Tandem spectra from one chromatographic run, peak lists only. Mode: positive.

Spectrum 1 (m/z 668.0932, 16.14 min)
586.3508 | 819; 587.3110 | 1000; 588.3167 | 215

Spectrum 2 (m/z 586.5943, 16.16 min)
474.1216 | 479; 475.1353 | 324; 530.1963 | 1000; 531.2125 | 362

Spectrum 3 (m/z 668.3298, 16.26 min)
242.8959 | 114; 264.9905 | 294; 286.9351 | 121; 375.9905 | 155; 390.9753 | 234; 396.1775 | 152; 418.9312 | 258; 450.1466 | 156; 463.1469 | 271; 586.3409 | 749; 586.4878 | 184; 587.3270 | 1000; 587.4902 | 263; 588.1537 | 131; 588.4702 | 313; 590.2405 | 187; 650.1784 | 135; 666.4287 | 114

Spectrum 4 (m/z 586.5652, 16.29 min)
335.0843 | 73; 338.9911 | 79; 418.0916 | 148; 473.9516 | 143; 474.1648 | 636; 475.0009 | 211; 475.3083 | 146; 530.2020 | 1000; 531.1517 | 200; 531.4026 | 200; 541.3035 | 62; 542.3035 | 63; 548.2095 | 61; 552.5257 | 44

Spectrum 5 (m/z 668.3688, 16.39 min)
204.9337 | 514; 254.8657 | 562; 320.9281 | 521; 347.0566 | 508; 391.1151 | 308; 392.9913 | 542; 394.0842 | 336; 441.0226 | 327; 455.3344 | 302; 480.1149 | 244; 481.1484 | 305; 539.7725 | 831; 587.4539 | 327; 588.2397 | 552; 623.3661 | 565; 624.1494 | 1000; 631.3347 | 542; 636.4592 | 843

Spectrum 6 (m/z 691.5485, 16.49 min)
284.9280 | 55; 563.0787 | 41; 571.3286 | 1000; 572.1592 | 91; 572.3886 | 146; 572.8076 | 68; 573.2867 | 102; 587.4824 | 62; 611.3199 | 88

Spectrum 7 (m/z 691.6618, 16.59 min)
265.9282 | 74; 380.0226 | 43; 398.0532 | 41; 527.2418 | 55; 528.3030 | 43; 571.2131 | 1000; 571.4929 | 272; 572.2603 | 563; 573.3199 | 117; 587.2098 | 55; 608.8972 | 73; 609.3362 | 78; 619.3973 | 89

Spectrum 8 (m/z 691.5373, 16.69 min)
238.7406 | 55; 280.8969 | 52; 346.9904 | 46; 369.0751 | 73; 418.8969 | 41; 429.0533 | 97; 430.1471 | 49; 430.9288 | 60; 433.0846 | 41; 563.1148 | 43; 571.2950 | 1000; 572.2645 | 365; 573.4269 | 78; 603.7098 | 77; 608.7092 | 55; 609.2794 | 44; 648.3654 | 70; 679.3032 | 53

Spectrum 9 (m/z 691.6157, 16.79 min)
229.0178 | 67; 264.7450 | 48; 327.6785 | 48; 513.8994 | 90; 521.2102 | 69; 527.3033 | 51; 545.2722 | 73; 556.5523 | 101; 563.1838 | 103; 571.3242 | 1000; 572.3100 | 426; 575.3987 | 86; 608.3840 | 124; 609.1760 | 53; 609.4224 | 71; 610.2471 | 57; 611.3007 | 234; 655.0850 | 47

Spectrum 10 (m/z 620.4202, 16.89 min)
240.0531 | 118; 283.2144 | 118; 300.0822 | 139; 310.8032 | 65; 328.0688 | 1000; 329.0621 | 112; 391.0535 | 44; 451.9599 | 60; 499.2972 | 117; 536.8348 | 46; 537.2412 | 205; 538.8750 | 52; 539.3329 | 85; 540.8655 | 56; 545.2731 | 51; 551.5527 | 58; 603.2948 | 100; 618.3481 | 50

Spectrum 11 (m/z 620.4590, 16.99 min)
235.8655 | 182; 266.0530 | 122; 291.9289 | 118; 300.1295 | 484; 328.0702 | 1000; 329.1373 | 253; 363.9283 | 499; 435.0529 | 118; 436.0217 | 202; 479.2095 | 121; 481.1169 | 448; 536.9722 | 335; 537.2264 | 316; 565.3968 | 140; 566.3036 | 342; 601.5442 | 150; 602.5862 | 140; 603.0542 | 506

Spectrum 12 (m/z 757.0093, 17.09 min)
352.0653 | 124; 370.0854 | 195; 440.0396 | 170; 464.0310 | 327; 465.1979 | 231; 482.2071 | 141; 500.1811 | 563; 501.1531 | 249; 576.3934 | 255; 577.4528 | 178; 702.5275 | 275; 720.4898 | 128; 721.4486 | 132; 737.5500 | 236; 738.4678 | 1000; 738.8549 | 118; 739.4700 | 445; 740.5203 | 176

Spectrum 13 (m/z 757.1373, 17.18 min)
300.1018 | 86; 328.0994 | 66; 370.1930 | 103; 421.0963 | 70; 436.2401 | 75; 464.0337 | 71; 500.2079 | 393; 501.1698 | 93; 502.2358 | 89; 576.3307 | 128; 576.6165 | 75; 702.5443 | 137; 720.5132 | 133; 737.5157 | 123; 738.5122 | 1000; 739.2800 | 379; 739.5948 | 347; 740.5552 | 264

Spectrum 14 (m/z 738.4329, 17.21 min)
227.0531 | 104; 259.0630 | 156; 276.1133 | 268; 277.1028 | 167; 281.1779 | 101; 294.0233 | 226; 480.1509 | 109; 538.4646 | 181; 557.4562 | 149; 558.4077 | 1000; 559.3075 | 364; 559.4536 | 109; 560.3486 | 134; 576.3865 | 216; 577.4310 | 259; 594.1782 | 113; 655.9924 | 122; 661.4149 | 120

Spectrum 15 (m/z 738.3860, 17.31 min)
276.0696 | 453; 396.1580 | 403; 419.0530 | 170; 480.0655 | 584; 484.0867 | 200; 538.3632 | 458; 540.5577 | 171; 558.5438 | 1000; 559.6360 | 281; 560.2908 | 183; 560.5706 | 203; 574.5494 | 266; 575.6154 | 147; 576.2337 | 314; 576.4299 | 421; 577.1163 | 287; 656.2073 | 164; 720.5414 | 262

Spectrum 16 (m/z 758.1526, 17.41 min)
351.0225 | 122; 352.1299 | 154; 370.0981 | 512; 396.2405 | 129; 423.2092 | 141; 464.1087 | 226; 499.2093 | 145; 500.1140 | 343; 500.3348 | 127; 501.1249 | 364; 712.3224 | 137; 720.5169 | 174; 737.7363 | 172; 738.5837 | 1000; 739.4664 | 640; 739.6620 | 162; 740.4586 | 730; 741.6195 | 225

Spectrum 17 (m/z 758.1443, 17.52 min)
258.9945 | 357; 369.9824 | 456; 435.9976 | 372; 464.1135 | 238; 466.0843 | 230; 500.1889 | 1000; 501.1388 | 207; 502.1903 | 622; 576.4882 | 373; 698.9904 | 326; 704.5529 | 200; 710.2402 | 203; 714.8967 | 232; 720.6374 | 455; 738.2188 | 885; 738.5201 | 827; 739.5146 | 583; 740.4906 | 233

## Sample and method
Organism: Fungi
Acquired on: amaZon X
Preparation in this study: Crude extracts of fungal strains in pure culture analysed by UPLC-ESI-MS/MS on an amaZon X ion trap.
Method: UPLC-ESI-MS/MS, amaZon X
Setting: root endosphere isolate
Material: crude extract of pure fungal culture
Data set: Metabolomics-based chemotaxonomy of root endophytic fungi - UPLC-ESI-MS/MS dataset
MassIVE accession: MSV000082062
